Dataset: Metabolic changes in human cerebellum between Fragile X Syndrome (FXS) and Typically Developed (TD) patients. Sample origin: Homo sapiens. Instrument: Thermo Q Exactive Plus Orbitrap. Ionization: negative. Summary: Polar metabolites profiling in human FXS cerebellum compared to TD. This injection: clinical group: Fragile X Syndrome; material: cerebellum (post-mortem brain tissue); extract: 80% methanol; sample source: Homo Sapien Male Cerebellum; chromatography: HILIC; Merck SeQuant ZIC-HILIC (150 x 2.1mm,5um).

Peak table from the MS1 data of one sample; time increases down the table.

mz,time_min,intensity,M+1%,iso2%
342.799,9.30,1.9e4,-,-
141.055,9.30,1.8e4,-,-
114.055,9.30,1.7e4,-,-
613.141,9.31,1.9e4,21,-
118.926,9.33,1.3e5,-,-
258.039,9.33,3.6e4,-,-
214.898,9.33,3.2e4,-,-
230.851,9.33,2.6e4,-,-
215.906,9.33,2.0e4,-,-
184.134,9.33,1.8e4,-,-
170.081,9.33,1.7e4,-,-
256.862,9.35,3.8e4,-,-
220.887,9.35,2.8e4,-,-
182.931,9.35,2.6e4,-,-
302.022,9.35,2.2e4,-,-
218.864,9.35,2.2e4,-,-
294.831,9.35,2.1e4,-,-
152.071,9.35,1.8e4,-,-
296.823,9.35,1.8e4,-,-
82.953,9.35,1.6e4,-,-
194.876,9.37,3.3e4,-,-
188.939,9.37,3.0e4,-,-
244.906,9.37,2.7e4,-,-
306.860,9.37,2.3e4,-,-
178.933,9.37,2.0e4,-,-
106.917,9.37,2.0e4,-,-
280.881,9.37,1.6e4,-,-
240.888,9.40,6.1e4,-,-
190.848,9.40,2.3e4,-,-
244.875,9.40,2.2e4,-,-
260.849,9.40,2.1e4,-,-
93.016,9.40,1.7e4,-,-
243.027,9.40,1.6e4,-,-
250.947,9.42,2.8e4,-,-
174.915,9.42,2.6e4,-,-
322.834,9.42,1.8e4,-,-
124.001,9.42,1.6e4,-,-
216.869,9.45,4.3e4,-,-
143.915,9.47,1.6e5,-,-
190.858,9.47,5.8e4,-,-
